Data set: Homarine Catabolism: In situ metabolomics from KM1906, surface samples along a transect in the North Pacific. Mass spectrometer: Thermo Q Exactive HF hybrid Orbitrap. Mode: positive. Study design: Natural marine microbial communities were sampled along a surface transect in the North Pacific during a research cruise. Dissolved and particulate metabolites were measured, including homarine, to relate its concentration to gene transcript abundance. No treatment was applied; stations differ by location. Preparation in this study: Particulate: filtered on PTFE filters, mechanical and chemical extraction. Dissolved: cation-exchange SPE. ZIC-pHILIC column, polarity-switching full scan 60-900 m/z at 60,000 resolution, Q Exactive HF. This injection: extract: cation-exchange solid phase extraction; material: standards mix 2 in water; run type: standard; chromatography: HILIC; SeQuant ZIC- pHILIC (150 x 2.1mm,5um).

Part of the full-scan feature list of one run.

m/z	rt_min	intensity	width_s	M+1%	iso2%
111.044	0.05	1.7e5	7	-	-
127.112	0.05	1.5e5	7	-	-
169.123	0.05	1.1e5	6	-	-
322.187	0.10	1.5e5	3	-	-
122.060	0.10	6.6e4	21	-	-
62.983	0.12	8.0e4	28	-	-
148.112	0.12	7.2e4	3	-	-
78.956	0.13	4.2e4	12	-	-
112.113	0.13	3.1e4	10	-	-
79.022	0.13	3.1e4	12	-	-
88.113	0.15	1.5e5	217	-	-
151.012	0.15	1.4e5	15	-	-
368.426	0.15	1.2e5	25	-	-
257.153	0.15	6.5e4	18	-	-
312.230	0.15	5.3e4	26	-	-
107.967	0.15	4.7e4	6	-	-
144.081	0.15	3.0e4	48	-	-
143.107	0.15	2.8e4	77	-	-
172.153	0.15	2.7e4	89	-	-
60.057	0.15	2.7e4	56	-	-
367.095	0.16	1.6e5	6	-	-
309.041	0.16	1.4e5	31	-	-
369.136	0.16	6.4e4	16	-	-
216.056	0.16	3.9e4	5	-	-
286.213	0.16	3.8e4	41	-	-
101.116	0.16	3.0e4	8	-	-
142.159	0.16	2.5e4	77	-	-
431.385	0.18	1.3e5	60	-	-
452.296	0.18	4.0e4	7	-	-
244.264	0.18	3.5e4	89	-	-
196.081	0.18	2.5e4	18	-	-
358.202	0.20	1.2e5	34	-	-
141.114	0.20	7.8e4	10	-	-
708.513	0.20	6.8e4	69	-	-
234.134	0.20	3.1e4	6	-	-
460.270	0.20	2.8e4	32	-	-
354.099	0.21	4.5e4	15	-	-
245.195	0.21	3.4e4	89	-	-
262.144	0.21	2.9e4	31	-	-
106.066	0.21	2.8e4	26	-	-
285.201	0.23	8.2e4	33	-	-
108.081	0.23	7.3e4	46	-	-
182.191	0.23	3.4e4	83	-	-
399.395	0.23	3.1e4	34	-	-
428.276	0.23	2.9e4	23	-	-
358.234	0.24	3.6e4	32	-	-
199.054	0.24	2.5e4	21	-	-
340.394	0.26	2.7e4	32	-	-
709.516	0.29	3.7e4	31	-	-
447.348	0.29	2.5e4	76	-	-
297.050	0.31	8.6e4	82	-	-
329.280	0.34	3.9e4	87	-	-
432.388	0.36	3.8e4	58	-	-
359.205	0.36	2.4e4	46	-	-
66.035	0.39	4.0e4	89	-	-
299.259	0.39	2.5e4	71	-	-
242.176	0.45	2.6e4	8	-	-
356.280	0.47	2.6e4	36	-	-
239.150	0.48	2.5e4	76	-	-
149.118	0.51	4.2e4	82	-	-
141.114	0.55	9.2e4	11	-	-
198.128	0.55	3.0e4	84	-	-
109.065	0.61	2.7e4	35	-	-
139.076	0.61	2.6e4	38	-	-
95.025	0.63	1.4e5	43	-	-
112.062	0.70	9.8e4	14	-	-
334.311	0.70	2.5e4	69	-	-
243.207	0.72	2.9e4	82	-	-
106.053	0.73	3.1e4	88	-	-
121.102	0.73	2.7e4	26	-	-
60.058	0.75	2.6e4	47	-	-
256.166	0.75	2.6e4	15	-	-
89.072	0.77	5.5e4	81	-	-
420.333	0.77	2.6e4	85	-	-
216.196	0.78	3.3e4	70	-	-
246.243	0.83	2.6e4	83	-	-
384.359	0.85	4.1e4	90	-	-
193.159	0.86	2.7e4	76	-	-
123.965	0.89	2.6e4	42	-	-
425.267	0.89	2.4e4	71	-	-
125.082	0.94	2.7e4	44	-	-
85.077	0.95	1.1e5	56	-	-
493.328	1.02	3.6e4	63	-	-
131.163	1.02	3.1e4	90	-	-
264.160	1.02	2.5e4	43	-	-
154.123	1.03	2.5e4	71	-	-
218.212	1.05	2.4e4	80	-	-
223.977	1.07	3.3e4	83	-	-
197.154	1.07	2.8e4	77	-	-
437.375	1.07	2.7e4	9	-	-
261.121	1.17	4.0e4	81	-	-
208.935	1.21	3.9e4	76	-	-
438.379	1.22	3.1e4	25	-	-
198.149	1.22	2.8e4	83	-	-
81.071	1.22	2.7e4	74	-	-
416.374	1.25	2.5e4	25	-	-
366.374	1.33	2.5e4	75	-	-
292.015	1.35	2.9e4	81	-	-
314.147	1.35	2.7e4	20	-	-
161.096	1.36	6.3e4	126	-	-
107.061	1.38	4.6e4	12	-	-
137.057	1.38	4.1e4	7	-	-
150.128	1.38	3.2e4	8	-	-
123.056	1.38	3.1e4	17	-	-
125.082	1.38	3.0e4	15	-	-
97.040	1.39	6.9e4	25	-	-
335.011	1.39	4.7e4	8	-	-
96.056	1.39	4.3e4	14	-	-
398.995	1.39	4.2e4	35	-	-
120.056	1.39	4.0e4	13	-	-
84.056	1.39	3.4e4	9	-	-
124.040	1.39	2.7e4	20	-	-
494.208	1.41	5.8e4	10	-	-
654.333	1.41	4.9e4	7	-	-
162.009	1.41	2.9e4	83	-	-
663.455	1.41	2.7e4	81	-	-
275.278	1.41	2.6e4	28	-	-
188.948	1.41	2.5e4	83	-	-
284.295	1.44	3.8e4	64	-	-
536.167	1.44	3.3e4	13	-	-
272.259	1.44	2.6e4	9	-	-
157.123	1.44	2.6e4	82	-	-
61.049	1.44	2.5e4	82	-	-
466.176	1.46	1.3e5	10	23	-
676.308	1.46	1.0e5	9	54	-
540.375	1.46	8.2e4	10	36	-
545.234	1.46	5.7e4	12	-	-
634.297	1.46	4.3e4	8	-	-
682.364	1.46	3.7e4	5	-	-
721.367	1.46	3.2e4	6	-	-
449.150	1.46	3.2e4	5	-	-
505.240	1.47	1.3e5	10	38	-
564.277	1.47	6.8e4	8	36	-
265.954	1.47	6.7e4	7	-	-
267.952	1.47	5.6e4	7	-	-
550.297	1.47	4.8e4	9	-	-
369.200	1.49	5.2e4	9	-	-
608.303	1.50	5.7e4	9	-	-
573.229	1.50	4.3e4	7	-	-
533.235	1.50	3.9e4	7	-	-
307.108	1.52	7.0e4	11	-	-
563.245	1.52	4.9e4	13	-	-
209.154	1.52	4.2e4	65	-	-
484.312	1.52	4.1e4	8	-	-
366.249	1.52	3.6e4	7	-	-
548.183	1.54	4.1e4	7	-	-
561.229	1.54	3.3e4	10	-	-
301.134	1.55	1.5e5	15	24	-
261.134	1.55	1.2e5	9	-	-
476.246	1.55	8.4e4	11	-	-
247.124	1.55	8.1e4	14	-	-
360.181	1.55	4.5e4	19	-	-
389.113	1.55	4.1e4	9	-	-
267.123	1.55	3.7e4	13	-	-
170.118	1.55	3.0e4	89	-	-
88.051	1.55	2.8e4	64	-	-
317.196	1.55	2.5e4	5	-	-
435.219	1.57	1.7e5	14	37	-
277.155	1.57	1.4e5	11	-	-
445.175	1.57	1.1e5	13	-	-
336.166	1.57	8.2e4	10	-	-
291.180	1.57	7.8e4	9	-	-
105.070	1.57	7.2e4	21	-	-
363.165	1.57	7.1e4	7	-	-
416.176	1.57	5.9e4	17	-	-
392.176	1.57	5.8e4	15	-	-
223.108	1.57	5.6e4	7	-	-
491.281	1.57	5.2e4	14	-	-
446.238	1.57	4.6e4	11	-	-
460.270	1.57	4.1e4	15	-	-
155.071	1.57	4.0e4	8	-	-
227.212	1.57	3.9e4	95	-	-
377.150	1.57	3.5e4	7	-	-
357.968	1.57	3.4e4	90	-	-
393.260	1.57	3.1e4	6	-	-
195.138	1.57	2.8e4	9	-	-
189.149	1.57	2.7e4	11	-	-
191.118	1.58	8.3e4	16	-	-
336.239	1.58	6.4e4	11	-	-
254.137	1.58	6.2e4	7	-	-
461.198	1.58	6.2e4	12	-	-
311.233	1.58	3.7e4	8	-	-
307.097	1.58	3.5e4	10	-	-
100.040	1.58	2.8e4	41	-	-
324.202	1.60	1.2e5	8	-	-
202.087	1.60	8.3e4	17	-	-
347.139	1.60	8.2e4	13	-	-
300.217	1.60	5.9e4	9	-	-
348.202	1.60	4.3e4	7	-	-
174.092	1.60	4.0e4	15	-	-
272.186	1.60	3.7e4	5	-	-
222.170	1.62	1.4e5	8	-	-
445.234	1.62	1.2e5	13	-	-
255.159	1.62	5.7e4	9	-	-
343.155	1.62	4.1e4	41	-	-
123.117	1.62	4.0e4	27	-	-
186.185	1.62	3.8e4	7	-	-
213.149	1.62	3.2e4	6	-	-
202.144	1.62	3.1e4	20	-	-
403.176	1.62	2.8e4	6	-	-
